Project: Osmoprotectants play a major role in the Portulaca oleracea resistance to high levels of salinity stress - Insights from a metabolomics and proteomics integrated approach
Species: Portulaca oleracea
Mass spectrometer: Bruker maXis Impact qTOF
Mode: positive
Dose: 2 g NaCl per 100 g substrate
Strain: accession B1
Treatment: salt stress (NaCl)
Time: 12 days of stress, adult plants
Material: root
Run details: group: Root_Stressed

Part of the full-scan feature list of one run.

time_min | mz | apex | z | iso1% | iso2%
16.12 | 846.756 | 7.1e3 | 1 | 62 | -
16.13 | 880.719 | 5.5e3 | 1 | 78 | -
16.15 | 893.700 | 1.4e4 | 1 | 61 | 37
16.16 | 872.771 | 2.5e4 | 1 | 63 | -
16.16 | 877.726 | 7.1e3 | 1 | 85 | 31
16.20 | 323.149 | 4.3e3 | - | - | -
16.22 | 703.579 | 1.7e3 | - | - | -
16.22 | 682.651 | 1.8e3 | - | - | -
16.26 | 855.684 | 1.7e3 | - | - | -
16.32 | 834.755 | 2.9e3 | 1 | 53 | -
16.46 | 920.718 | 2.3e3 | 1 | 67 | -
16.46 | 796.739 | 2.2e3 | - | - | -
16.52 | 898.787 | 6.4e3 | 1 | 64 | 27
16.52 | 919.715 | 3.1e3 | - | - | -
16.52 | 903.741 | 2.1e3 | - | - | -
16.52 | 548.403 | 3.6e3 | - | - | -
16.53 | 409.383 | 2.1e3 | 1 | 40 | -
16.54 | 435.275 | 3.3e3 | - | - | -
16.57 | 731.611 | 2.4e3 | - | - | -
16.57 | 843.685 | 2.3e3 | 1 | 72 | -
16.61 | 822.755 | 3.1e3 | 1 | 78 | 27
16.71 | 787.716 | 2.5e3 | - | - | -
16.71 | 804.693 | 2.0e3 | - | - | -
16.71 | 782.760 | 4.0e3 | 1 | 69 | -
16.75 | 803.689 | 3.3e3 | - | - | -
16.79 | 871.705 | 3.4e3 | - | - | -
16.82 | 869.700 | 1.0e4 | 1 | 63 | -
16.82 | 853.726 | 6.3e3 | 1 | 57 | 28
16.83 | 848.771 | 1.8e4 | 1 | 65 | 24
16.85 | 895.716 | 4.9e3 | - | - | -
16.85 | 879.742 | 2.9e3 | - | - | -
16.92 | 896.719 | 3.8e3 | - | - | -
16.93 | 880.745 | 1.9e3 | 1 | 37 | -
16.95 | 874.786 | 9.0e3 | 1 | 64 | -
16.95 | 897.721 | 1.9e3 | - | - | -
17.07 | 810.755 | 1.9e3 | - | - | -
17.11 | 836.771 | 2.0e3 | - | - | -
17.19 | 345.133 | 1.7e3 | - | - | -
17.20 | 921.731 | 3.7e3 | 1 | 70 | -
17.22 | 905.758 | 2.3e3 | 1 | 66 | 30
17.23 | 900.802 | 6.7e3 | 1 | 79 | 27
17.32 | 305.139 | 8.1e3 | - | - | -
17.36 | 862.787 | 2.3e3 | 1 | 70 | -
17.55 | 371.317 | 4.6e3 | - | - | -
17.55 | 926.819 | 2.2e3 | - | - | -
17.59 | 855.743 | 2.0e3 | - | - | -
17.60 | 845.701 | 2.1e3 | - | - | -
17.61 | 850.787 | 5.3e3 | - | - | -
17.61 | 824.771 | 3.8e3 | 1 | 66 | 26
17.65 | 871.716 | 2.8e3 | - | - | -
17.68 | 851.790 | 3.1e3 | - | - | -
17.68 | 872.720 | 1.8e3 | 1 | 54 | -
17.72 | 471.796 | 1.8e3 | - | - | -
17.81 | 878.810 | 2.0e3 | - | - | -
17.81 | 882.762 | 1.9e3 | 1 | 40 | -
17.82 | 899.737 | 1.7e3 | - | - | -
17.82 | 810.790 | 1.7e3 | - | - | -
17.83 | 876.802 | 8.3e3 | 1 | 65 | -
17.88 | 397.384 | 2.4e3 | - | - | -
17.91 | 898.736 | 4.1e3 | - | - | -
17.93 | 903.822 | 2.5e3 | - | - | -
17.94 | 897.732 | 4.6e3 | - | - | -
17.95 | 924.751 | 1.9e3 | - | - | -
17.96 | 372.320 | 1.7e3 | - | - | -
17.96 | 881.758 | 3.3e3 | - | - | -
18.02 | 902.818 | 3.5e3 | - | - | -
18.02 | 923.748 | 2.5e3 | - | - | -
18.02 | 457.259 | 2.2e3 | - | - | -
18.40 | 300.896 | 1.8e3 | - | - | -
18.50 | 306.853 | 2.4e3 | - | - | -
